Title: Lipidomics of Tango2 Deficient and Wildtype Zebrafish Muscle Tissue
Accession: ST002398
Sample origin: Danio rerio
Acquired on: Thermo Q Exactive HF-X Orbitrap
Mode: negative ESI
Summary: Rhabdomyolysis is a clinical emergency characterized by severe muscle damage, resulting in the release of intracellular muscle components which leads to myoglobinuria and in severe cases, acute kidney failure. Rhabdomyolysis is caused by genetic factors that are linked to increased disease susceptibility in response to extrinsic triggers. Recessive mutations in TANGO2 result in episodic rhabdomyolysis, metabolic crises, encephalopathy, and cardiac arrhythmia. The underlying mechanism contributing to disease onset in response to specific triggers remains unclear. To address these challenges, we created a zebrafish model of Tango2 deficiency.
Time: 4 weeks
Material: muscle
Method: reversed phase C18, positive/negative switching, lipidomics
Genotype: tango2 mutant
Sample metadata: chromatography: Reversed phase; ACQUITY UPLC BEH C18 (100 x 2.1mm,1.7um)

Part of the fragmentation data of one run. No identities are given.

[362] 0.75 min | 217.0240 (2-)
(61.9874, 4)
(124.8906, 3)
(125.8726, 8)
(126.8726, 6)
(127.8695, 100)
(128.8772, 7)
(145.0264, 9)
(159.8596, 27)
(172.8675, 4)
(172.9924, 15)
(181.8973, 5)
(188.8948, 2)

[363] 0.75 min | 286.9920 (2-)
(59.2796, 3)
(60.6156, 6)
(73.0395, 3)
(124.8626, 2)
(166.7041, 2)
(217.5846, 9)
(217.6114, 10)
(236.9964, 6)
(246.9992, 4)
(266.9854, 15)
(286.9928, 100)
(301.6624, 3)
(305.0058, 2)

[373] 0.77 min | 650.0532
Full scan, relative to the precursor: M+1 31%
(52.0709, 4)
(114.0267, 4)
(115.8957, 3)
(213.0145, 19)
(215.1921, 49)
(345.8006, 3)
(435.0234, 10)
(436.0269, 10)
(630.0508, 4)
(650.0510, 100)

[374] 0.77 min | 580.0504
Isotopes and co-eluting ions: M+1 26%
(60.9184, 2)
(136.0907, 1)
(199.8072, 1)
(246.2320, 1)
(348.1174, 1)
(367.0361, 10)
(390.9711, 1)
(491.0479, 1)
(559.0374, 1)
(560.0479, 2)
(569.0356, 1)
(580.0502, 100)

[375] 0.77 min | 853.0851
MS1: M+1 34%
(60.9160, 28)
(65.9243, 16)
(81.0867, 16)
(104.1226, 16)
(109.9983, 14)
(112.9333, 16)
(190.1465, 15)
(210.7816, 17)
(213.0133, 20)
(239.1488, 16)
(589.2147, 19)
(702.6691, 31)
(816.6766, 16)
(853.0876, 100)

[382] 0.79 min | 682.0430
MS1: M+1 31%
(92.9949, 4)
(143.0106, 14)
(213.0145, 32)
(229.0096, 5)
(239.0106, 3)
(453.0337, 100)
(650.0497, 13)
(682.0447, 80)

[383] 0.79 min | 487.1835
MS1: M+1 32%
(60.0776, 4)
(60.9189, 10)
(73.0398, 72)
(76.0742, 4)
(85.0398, 7)
(173.0578, 6)
(234.0661, 4)
(259.1067, 100)
(301.1124, 5)
(406.7759, 5)
(487.1822, 62)

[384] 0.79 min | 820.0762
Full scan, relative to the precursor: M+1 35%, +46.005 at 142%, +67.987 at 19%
(59.9218, 14)
(60.5561, 15)
(219.3481, 63)
(820.0776, 100)

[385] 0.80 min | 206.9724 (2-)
(75.0022, 6)
(118.9923, 53)
(125.8725, 34)
(126.8725, 4)
(127.8695, 59)
(157.8627, 9)
(159.8597, 16)
(162.8385, 25)
(162.9824, 100)
(163.8465, 26)
(206.9719, 28)
(217.3784, 4)

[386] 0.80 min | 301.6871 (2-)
(51.5512, 13)
(56.1132, 12)
(60.3893, 14)
(60.6285, 14)
(64.7044, 12)
(112.9844, 15)
(202.3149, 13)
(217.3692, 100)
(221.8437, 37)
(248.8654, 23)
(262.8842, 16)
(263.8897, 96)
(264.8790, 20)
(265.8882, 71)

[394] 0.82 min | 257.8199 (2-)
(218.1636, 2)
(219.8455, 46)
(221.8425, 100)
(257.8194, 2)

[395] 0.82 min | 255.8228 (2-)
(215.0440, 3)
(217.8501, 2)
(219.8455, 100)

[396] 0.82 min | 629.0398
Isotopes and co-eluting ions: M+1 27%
(60.9246, 4)
(334.0533, 2)
(578.3951, 2)
(609.0353, 3)
(629.0394, 100)

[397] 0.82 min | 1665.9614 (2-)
(152.4226, 22)
(204.4987, 23)
(219.0337, 100)
(676.2903, 25)
(739.3642, 26)
(1387.5049, 24)

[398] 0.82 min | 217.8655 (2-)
(127.8695, 100)
(128.8774, 8)
(159.8596, 30)
(172.8676, 4)
(181.8972, 6)

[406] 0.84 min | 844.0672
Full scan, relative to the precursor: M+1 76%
(73.8986, 17)
(151.1750, 16)
(185.0647, 17)
(198.9545, 19)
(215.9363, 99)
(215.9626, 100)
(239.1419, 22)
(283.7382, 19)
(316.2291, 20)
(363.7675, 18)
(408.6743, 21)

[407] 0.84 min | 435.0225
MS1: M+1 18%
(112.0936, 1)
(215.7647, 3)
(215.7916, 3)
(327.0047, 3)
(335.9461, 1)
(347.0121, 3)
(395.0086, 1)
(415.0173, 2)
(435.0231, 100)

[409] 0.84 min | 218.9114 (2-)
(60.6902, 15)
(61.9873, 28)
(127.8692, 49)
(128.8700, 45)
(129.8667, 77)
(130.8745, 17)
(159.8598, 15)
(160.8418, 61)
(160.8595, 18)
(161.8566, 33)
(170.9868, 23)
(174.9895, 87)
(175.0365, 21)
(178.9917, 16)
(184.8759, 25)
(190.9925, 20)
(198.9815, 50)
(199.0000, 25)
(201.8355, 60)
(201.8799, 21)
(202.8868, 22)
(216.4206, 100)

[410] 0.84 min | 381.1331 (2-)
(59.1538, 3)
(60.6897, 6)
(73.1779, 3)
(82.3533, 3)
(96.8357, 3)
(96.9590, 9)
(154.0538, 11)
(154.8954, 4)
(208.0756, 12)
(216.4162, 29)
(240.0662, 8)
(340.9841, 4)
(361.0000, 4)
(381.1344, 100)

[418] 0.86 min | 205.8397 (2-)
(123.8771, 2)
(125.8725, 100)
(157.8626, 29)
(160.8417, 29)
(161.8495, 28)
(162.9825, 2)
(205.8398, 4)
(215.9865, 3)

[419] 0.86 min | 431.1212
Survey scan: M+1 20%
(143.0498, 7)
(160.8416, 5)
(162.8388, 5)
(171.9429, 4)
(173.0583, 45)
(187.0981, 5)
(199.0374, 67)
(219.0082, 16)
(231.0107, 7)
(231.0752, 100)
(231.1008, 6)
(313.1335, 4)
(370.9924, 5)
(390.9941, 7)
(411.0074, 15)
(412.0082, 5)
(431.1163, 19)

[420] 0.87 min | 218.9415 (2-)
(60.5698, 14)
(61.9874, 19)
(127.8696, 41)
(128.8698, 33)
(129.8665, 100)
(160.8419, 82)
(161.8563, 26)
(170.9877, 15)
(174.9896, 77)
(175.0378, 15)
(178.9924, 15)
(184.8761, 28)
(198.9820, 26)
(198.9998, 23)
(201.8353, 70)
(201.8791, 21)
(202.8871, 25)

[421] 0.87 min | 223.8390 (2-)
(60.5739, 2)
(94.3186, 1)
(107.4527, 1)
(109.1670, 1)
(123.9013, 3)
(125.8988, 2)
(143.8648, 1)
(164.8354, 8)
(177.8364, 1)
(178.8338, 16)
(204.8831, 2)
(205.8289, 3)
(218.6943, 4)
(221.8427, 2)
(223.8396, 100)

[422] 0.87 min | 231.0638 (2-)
(99.9247, 16)
(115.9195, 8)
(116.9272, 7)
(127.8697, 30)
(132.8672, 30)
(140.9601, 17)
(147.0608, 6)
(156.9551, 19)
(159.0423, 46)
(159.8592, 6)
(167.0674, 25)
(175.9408, 12)
(181.8976, 14)
(184.9501, 79)
(187.0739, 8)
(187.9418, 7)
(190.9935, 6)
(202.8870, 7)
(204.8836, 6)
(210.9988, 8)
(218.6930, 13)
(231.0638, 100)

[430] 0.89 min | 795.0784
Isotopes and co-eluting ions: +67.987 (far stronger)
(107.8843, 28)
(213.0141, 31)
(300.7418, 30)
(510.2448, 35)
(795.0830, 100)

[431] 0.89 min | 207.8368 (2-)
(125.8725, 53)
(127.8695, 100)
(157.8625, 13)
(159.8596, 24)
(162.8387, 42)
(163.8466, 40)
(163.9864, 2)
(207.8370, 5)

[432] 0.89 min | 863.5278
(60.9143, 100)
(60.9175, 49)
(70.0254, 42)
(213.0133, 98)
(702.4832, 95)

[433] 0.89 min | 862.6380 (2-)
(60.5666, 31)
(118.8341, 26)
(125.5655, 20)
(154.1939, 24)
(181.1413, 25)
(213.0155, 71)
(219.0032, 100)
(250.4294, 21)
(313.2599, 24)
(380.5605, 24)

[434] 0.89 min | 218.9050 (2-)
(61.9872, 28)
(127.8695, 46)
(128.8695, 36)
(129.8666, 78)
(135.0250, 12)
(154.9930, 14)
(160.8415, 54)
(161.8563, 23)
(170.9868, 24)
(172.8834, 14)
(174.9894, 100)
(175.0376, 15)
(178.9925, 15)
(184.8761, 24)
(198.9824, 40)
(199.0000, 28)
(201.8350, 60)
(201.8791, 23)
(202.8873, 21)

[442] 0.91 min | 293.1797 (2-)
(50.3504, 1)
(60.8500, 4)
(67.7935, 2)
(82.4976, 1)
(96.9592, 46)
(154.2801, 1)
(164.8355, 3)
(215.2528, 17)
(215.2778, 3)
(231.5614, 2)
(252.9904, 4)
(263.1149, 1)
(272.9992, 2)
(275.0047, 1)
(293.1798, 100)

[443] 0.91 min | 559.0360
(60.9172, 3)
(141.1869, 2)
(215.2119, 3)
(215.2433, 15)
(260.2193, 2)
(301.7130, 3)
(315.8090, 2)
(459.6625, 2)
(539.0242, 2)
(559.0364, 100)

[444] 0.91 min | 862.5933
(99.8653, 26)
(175.0396, 28)
(213.0144, 52)
(219.0342, 62)
(219.0602, 100)
(276.1448, 28)
(305.1805, 33)
(363.7925, 32)
(587.8104, 29)

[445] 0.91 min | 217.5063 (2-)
(125.8729, 3)
(127.8695, 100)
(128.8774, 9)
(145.0267, 5)
(159.8596, 31)
(172.8683, 4)
(172.9926, 6)
(181.8972, 5)

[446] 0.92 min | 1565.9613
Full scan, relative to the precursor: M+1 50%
(136.0447, 25)
(157.3623, 28)
(299.0676, 29)
(301.6510, 76)
(325.0831, 30)
(416.6191, 32)
(426.6070, 34)
(440.7024, 36)
(464.6888, 25)
(710.7980, 100)

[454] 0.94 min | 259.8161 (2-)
(60.9185, 3)
(221.8425, 100)
(223.8394, 66)
(259.8157, 4)

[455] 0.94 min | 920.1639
(68.0944, 81)
(82.4701, 83)
(119.3003, 86)
(125.6486, 88)
(219.2885, 91)
(484.0985, 91)
(702.6865, 100)

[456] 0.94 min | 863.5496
(178.8177, 35)
(213.0149, 100)
(219.0184, 52)
(219.0432, 81)
(219.9094, 28)
(328.7601, 30)
(435.0211, 51)
(539.5851, 32)

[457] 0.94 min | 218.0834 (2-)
(127.8695, 100)
(128.8779, 8)
(159.8596, 29)
(172.8675, 4)
(174.9902, 3)
(181.8973, 6)

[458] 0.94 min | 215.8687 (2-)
(125.8725, 100)
(126.8805, 8)
(157.8626, 28)
(170.8702, 4)

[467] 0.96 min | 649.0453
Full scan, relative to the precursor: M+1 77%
(70.0329, 1)
(213.0137, 2)
(215.1654, 2)
(215.1906, 17)
(347.0130, 2)
(387.0245, 3)
(435.0223, 18)
(435.0847, 2)
(580.0534, 4)
(629.0456, 3)
(649.0458, 100)

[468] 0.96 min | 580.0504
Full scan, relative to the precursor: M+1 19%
(60.9183, 2)
(107.9860, 1)
(271.9172, 1)
(367.0360, 8)
(471.0234, 1)
(491.0436, 2)
(559.0394, 1)
(560.0421, 1)
(580.0502, 100)

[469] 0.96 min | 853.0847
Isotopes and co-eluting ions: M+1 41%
(60.9156, 39)
(253.8386, 15)
(529.8448, 16)
(618.9370, 18)
(702.6786, 16)
(853.0862, 100)

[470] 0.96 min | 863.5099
(60.9148, 100)
(213.0157, 53)
(268.9689, 35)
(397.8644, 40)
(435.0239, 39)
(702.7739, 60)

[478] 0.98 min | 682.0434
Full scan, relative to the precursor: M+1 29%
(55.9458, 3)
(56.9790, 4)
(60.9161, 7)
(60.9192, 7)
(114.9688, 4)
(143.0107, 20)
(213.0142, 38)
(239.0110, 5)
(407.0345, 4)
(453.0338, 100)
(589.5112, 4)
(650.0554, 6)
(682.0439, 52)

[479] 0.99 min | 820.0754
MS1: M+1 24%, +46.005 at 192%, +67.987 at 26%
(103.9604, 14)
(269.2944, 17)
(307.7144, 17)
(820.0718, 100)

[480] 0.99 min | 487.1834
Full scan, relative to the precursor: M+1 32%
(73.0398, 72)
(77.0429, 4)
(85.0398, 7)
(173.0579, 6)
(180.1219, 4)
(187.0786, 4)
(217.0243, 34)
(259.1068, 100)
(443.1454, 5)
(466.9967, 5)
(487.1838, 64)

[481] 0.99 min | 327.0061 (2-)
(60.9229, 5)
(74.1416, 2)
(99.3625, 2)
(121.3803, 2)
(136.9099, 3)
(182.4888, 2)
(229.7817, 2)
(252.5739, 2)
(278.9850, 3)
(284.9570, 2)
(286.9926, 8)
(301.0692, 2)
(301.7091, 7)
(307.0008, 25)
(327.0055, 100)

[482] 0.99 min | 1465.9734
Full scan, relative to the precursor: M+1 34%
(118.0641, 51)
(170.8805, 46)
(447.9028, 47)
(709.0828, 96)
(709.2170, 100)
(1128.3595, 60)

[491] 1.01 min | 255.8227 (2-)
(217.8496, 2)
(219.8455, 100)

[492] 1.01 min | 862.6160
(60.9208, 17)
(64.9725, 8)
(155.1633, 6)
(213.0148, 16)
(215.0551, 100)
(301.7080, 11)
(380.8705, 8)

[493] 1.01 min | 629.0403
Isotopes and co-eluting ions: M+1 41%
(104.9291, 1)
(147.9408, 1)
(219.0301, 5)
(328.2474, 1)
(459.1963, 1)
(569.0169, 2)
(609.0300, 3)
(629.0390, 100)

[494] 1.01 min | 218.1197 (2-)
(127.8695, 100)
(128.8778, 7)
(159.8596, 28)
(172.8673, 4)
(174.9896, 2)
(181.8972, 5)

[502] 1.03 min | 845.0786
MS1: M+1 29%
(120.0918, 10)
(180.0724, 11)
(215.9554, 100)
(845.0669, 30)

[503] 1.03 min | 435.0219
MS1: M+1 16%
(55.0574, 1)
(76.0235, 1)
(218.9944, 1)
(219.0192, 1)
(244.9848, 1)
(327.0072, 3)
(347.0116, 3)
(403.4406, 1)
(415.0170, 2)
(435.0232, 100)

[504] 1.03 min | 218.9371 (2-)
(60.7572, 24)
(61.9872, 28)
(127.8694, 45)
(128.8697, 41)
(129.8669, 94)
(160.8416, 100)
(161.8564, 26)
(166.8660, 16)
(170.9859, 23)
(174.9898, 92)
(175.0364, 20)
(178.9916, 16)
(184.8761, 33)
(190.9922, 15)
(198.9823, 44)
(199.0007, 16)
(201.8349, 76)
(201.8798, 32)
(202.8870, 36)
(215.7585, 35)
(215.7846, 82)

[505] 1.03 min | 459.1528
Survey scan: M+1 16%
(218.0364, 8)
(218.0622, 5)
(238.8520, 2)
(245.0911, 100)
(459.1515, 28)

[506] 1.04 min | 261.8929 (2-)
(52.3321, 3)
(60.5973, 5)
(106.6466, 3)
(110.5547, 3)
(160.8422, 6)
(184.8766, 4)
(202.8870, 7)
(210.8928, 11)
(214.2174, 3)
(218.0260, 10)
(218.0516, 5)
(219.8454, 100)
(220.8540, 8)
(223.8391, 41)
(224.9082, 8)
(225.8375, 9)
(228.9021, 23)
(242.9185, 20)
(246.8688, 38)
(249.8307, 3)
(261.8927, 51)
(279.8577, 15)

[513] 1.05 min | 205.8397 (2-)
(125.8725, 100)
(157.8626, 28)
(160.8417, 29)
(161.8496, 28)
(162.9828, 3)
(205.8401, 4)
(215.9765, 4)

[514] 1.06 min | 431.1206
(57.0085, 5)
(89.0409, 3)
(99.9839, 4)
(113.8405, 3)
(148.9091, 4)
(162.8394, 5)
(171.0562, 5)
(173.0583, 41)
(187.0970, 6)
(199.0375, 65)
(231.0103, 8)
(231.0754, 100)
(274.9953, 4)
(390.9930, 8)
(411.0034, 17)
(431.1217, 14)

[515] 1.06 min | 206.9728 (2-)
(75.0022, 6)
(118.9923, 48)
(125.8725, 31)
(126.8724, 4)
(127.8695, 55)
(157.8627, 8)
(159.8596, 15)
(162.8385, 23)
(162.9825, 100)
(163.8465, 25)
(206.9720, 26)
(218.9963, 3)

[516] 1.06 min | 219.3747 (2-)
(129.8666, 100)
(160.8416, 84)
(161.8567, 27)
(174.9893, 26)
(184.8765, 23)
(201.8349, 68)
(201.8796, 29)
(202.8879, 34)

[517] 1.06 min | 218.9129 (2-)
(60.5648, 17)
(61.9874, 17)
(127.8695, 38)
(128.8697, 47)
(129.8666, 87)
(154.9919, 13)
(159.8599, 17)
(160.8416, 69)
(161.8567, 21)
(170.9868, 26)
(172.8841, 13)
(174.9896, 100)
(175.0369, 20)
(178.9921, 15)
(184.8765, 28)
(190.9928, 18)
(198.9823, 31)
(198.9998, 20)
(200.8911, 13)
(201.8356, 71)
(201.8795, 28)
(202.8873, 22)

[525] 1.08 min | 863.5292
(60.9176, 100)
(140.9121, 36)
(213.0138, 82)
(218.9149, 38)
(702.1121, 61)
(770.3082, 37)
